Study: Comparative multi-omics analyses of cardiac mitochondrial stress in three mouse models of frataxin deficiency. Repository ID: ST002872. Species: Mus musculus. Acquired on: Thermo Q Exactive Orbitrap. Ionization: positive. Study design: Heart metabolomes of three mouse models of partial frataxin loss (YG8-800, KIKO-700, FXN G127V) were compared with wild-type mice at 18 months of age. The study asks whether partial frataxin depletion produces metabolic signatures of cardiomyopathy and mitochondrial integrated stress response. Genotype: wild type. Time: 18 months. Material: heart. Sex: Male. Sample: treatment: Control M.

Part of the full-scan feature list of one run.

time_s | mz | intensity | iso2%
725 | 235.092 | 1.1e5 | -
725 | 116.011 | 8.4e4 | -
725 | 253.008 | 6.2e4 | -
725 | 276.084 | 5.1e4 | -
725 | 181.037 | 4.9e4 | -
725 | 696.015 | 3.9e4 | -
725 | 151.050 | 3.5e4 | -
726 | 244.082 | 1.1e5 | -
726 | 701.099 | 1.1e5 | -
726 | 582.061 | 7.7e4 | -
726 | 386.061 | 6.5e4 | -
726 | 176.067 | 5.5e4 | -
726 | 142.021 | 4.9e4 | -
726 | 508.171 | 4.8e4 | -
726 | 417.056 | 4.6e4 | -
726 | 178.036 | 3.8e4 | -
726 | 207.124 | 3.1e4 | -
728 | 173.029 | 8.7e4 | -
728 | 209.021 | 6.7e4 | -
728 | 274.103 | 5.9e4 | -
728 | 187.071 | 5.8e4 | -
728 | 191.010 | 5.6e4 | -
728 | 174.076 | 4.3e4 | -
728 | 425.022 | 4.0e4 | -
728 | 284.197 | 3.6e4 | -
728 | 231.027 | 3.4e4 | -
729 | 191.066 | 2.4e5 | -
729 | 184.028 | 8.6e4 | -
729 | 267.024 | 8.0e4 | -
729 | 82.048 | 4.7e4 | -
730 | 293.098 | 2.1e5 | -
730 | 450.128 | 1.9e5 | -
730 | 466.063 | 6.9e4 | -
730 | 223.075 | 6.8e4 | -
730 | 339.070 | 5.7e4 | -
730 | 467.154 | 3.6e4 | -
730 | 158.045 | 3.4e4 | -
731 | 384.057 | 2.4e5 | -
731 | 176.055 | 1.6e5 | -
731 | 497.057 | 1.4e5 | -
731 | 184.090 | 7.1e4 | -
731 | 261.119 | 6.1e4 | -
731 | 133.074 | 4.7e4 | -
731 | 519.039 | 4.7e4 | -
731 | 167.093 | 4.1e4 | -
731 | 185.021 | 3.0e4 | -
733 | 406.039 | 2.1e5 | -
733 | 771.116 | 4.7e4 | -
733 | 198.037 | 4.2e4 | -
733 | 429.104 | 3.6e4 | -
733 | 140.045 | 2.7e4 | -
734 | 315.080 | 1.4e5 | -
734 | 536.080 | 1.2e5 | -
734 | 195.017 | 8.7e4 | -
734 | 559.107 | 7.7e4 | -
734 | 347.025 | 6.5e4 | -
734 | 375.044 | 5.8e4 | -
734 | 212.052 | 5.7e4 | -
734 | 564.098 | 5.1e4 | -
734 | 519.128 | 5.0e4 | -
734 | 334.090 | 4.4e4 | -
734 | 558.062 | 3.8e4 | -
734 | 398.109 | 3.6e4 | -
734 | 114.070 | 3.5e4 | -
734 | 277.201 | 3.3e4 | -
734 | 373.322 | 3.1e4 | -
734 | 235.154 | 3.0e4 | -
734 | 337.172 | 2.8e4 | -
734 | 124.051 | 2.8e4 | -
735 | 213.040 | 1.4e5 | -
735 | 342.070 | 1.3e5 | -
735 | 445.061 | 9.4e4 | -
735 | 194.033 | 5.4e4 | -
735 | 622.034 | 3.3e4 | -
735 | 516.083 | 3.2e4 | -
735 | 136.048 | 3.1e4 | -
735 | 257.053 | 2.7e4 | -
737 | 234.025 | 3.2e5 | -
737 | 468.126 | 1.5e5 | -
737 | 216.015 | 1.2e5 | -
737 | 158.165 | 1.1e5 | -
737 | 260.197 | 1.1e5 | -
737 | 600.052 | 5.8e4 | -
737 | 191.128 | 2.9e4 | -
737 | 237.996 | 2.7e4 | -
738 | 322.074 | 7.8e4 | -
738 | 850.110 | 4.6e4 | -
738 | 325.102 | 3.0e4 | -
739 | 639.073 | 3.5e5 | -
739 | 569.057 | 1.1e5 | -
739 | 423.131 | 9.9e4 | -
739 | 684.120 | 8.0e4 | -
739 | 661.056 | 7.1e4 | -
739 | 752.073 | 5.6e4 | -
739 | 285.121 | 4.1e4 | -
740 | 615.155 | 2.5e5 | -
740 | 307.043 | 7.2e4 | -
740 | 296.098 | 6.8e4 | -
740 | 456.078 | 4.9e4 | -
740 | 210.076 | 4.4e4 | -
740 | 114.070 | 4.2e4 | -
740 | 327.029 | 4.0e4 | -
742 | 159.113 | 2.1e5 | -
742 | 194.048 | 8.6e4 | -
742 | 491.033 | 6.8e4 | -
742 | 278.087 | 5.2e4 | -
742 | 819.125 | 4.6e4 | -
742 | 452.085 | 3.3e4 | -
742 | 877.048 | 3.3e4 | -
742 | 75.100 | 2.9e4 | -
742 | 84.057 | 2.8e4 | -
743 | 389.132 | 2.1e5 | -
743 | 262.069 | 1.7e5 | -
743 | 855.067 | 1.6e5 | -
743 | 279.072 | 9.0e4 | -
743 | 510.028 | 6.6e4 | -
743 | 165.114 | 6.1e4 | -
743 | 287.100 | 4.4e4 | -
743 | 195.044 | 3.6e4 | -
743 | 507.011 | 3.4e4 | -
743 | 136.056 | 3.4e4 | -
744 | 450.019 | 3.9e5 | -
744 | 225.072 | 8.9e4 | -
744 | 262.051 | 5.8e4 | -
744 | 237.054 | 4.8e4 | -
744 | 672.072 | 4.7e4 | -
744 | 309.166 | 3.5e4 | -
744 | 148.039 | 2.7e4 | -
745 | 625.116 | 2.6e5 | -
745 | 177.087 | 1.2e5 | -
745 | 333.169 | 9.1e4 | -
745 | 263.031 | 7.2e4 | -
745 | 668.079 | 4.6e4 | -
745 | 183.062 | 4.2e4 | -
745 | 106.086 | 4.0e4 | -
745 | 75.055 | 3.6e4 | -
745 | 173.129 | 3.5e4 | -
745 | 222.005 | 3.5e4 | -
745 | 749.108 | 3.0e4 | -
745 | 124.024 | 2.9e4 | -
747 | 335.074 | 2.4e5 | -
747 | 630.071 | 1.4e5 | -
747 | 405.009 | 6.1e4 | -
747 | 472.001 | 5.7e4 | -
747 | 270.148 | 4.6e4 | -
747 | 874.098 | 4.0e4 | -
747 | 136.058 | 3.1e4 | -
748 | 205.155 | 1.2e5 | -
748 | 484.277 | 8.5e4 | -
748 | 422.036 | 7.5e4 | -
749 | 776.084 | 8.0e4 | -
749 | 114.063 | 4.4e4 | -
749 | 132.073 | 3.2e4 | -
749 | 593.090 | 2.8e4 | -
750 | 250.092 | 1.5e5 | -
750 | 697.100 | 3.8e4 | -
750 | 212.085 | 2.8e4 | -
752 | 469.050 | 6.0e4 | -
752 | 706.066 | 5.7e4 | -
752 | 188.056 | 5.1e4 | -
752 | 220.118 | 3.7e4 | -
753 | 371.036 | 3.2e5 | -
753 | 144.066 | 2.9e5 | -
753 | 126.055 | 2.7e5 | -
753 | 168.066 | 1.9e5 | -
753 | 487.117 | 1.8e5 | -
753 | 142.086 | 9.1e4 | -
753 | 344.085 | 8.1e4 | -
753 | 490.074 | 7.6e4 | -
753 | 226.038 | 6.6e4 | -
753 | 364.100 | 5.1e4 | -
753 | 248.088 | 4.9e4 | -
753 | 188.092 | 4.0e4 | -
753 | 526.014 | 3.2e4 | -
753 | 612.182 | 3.1e4 | -
753 | 310.096 | 3.0e4 | -
753 | 833.241 | 2.7e4 | -
754 | 221.077 | 1.1e5 | -
754 | 195.003 | 1.1e5 | -
754 | 346.041 | 1.1e5 | -
754 | 447.033 | 6.6e4 | -
754 | 247.048 | 6.0e4 | -
754 | 350.074 | 3.9e4 | -
754 | 113.035 | 3.7e4 | -
754 | 322.066 | 3.1e4 | -
754 | 768.122 | 3.0e4 | -
754 | 127.039 | 2.8e4 | -
755 | 202.107 | 1.8e5 | -
755 | 239.139 | 1.4e5 | -
755 | 253.008 | 9.3e4 | -
755 | 227.100 | 7.5e4 | -
755 | 248.053 | 7.4e4 | -
755 | 306.094 | 5.5e4 | -
755 | 401.061 | 4.6e4 | -
755 | 203.007 | 4.2e4 | -
757 | 140.011 | 3.1e5 | -
757 | 231.026 | 7.7e4 | -
757 | 88.039 | 4.3e4 | -
757 | 116.034 | 3.8e4 | -
757 | 613.159 | 3.7e4 | -
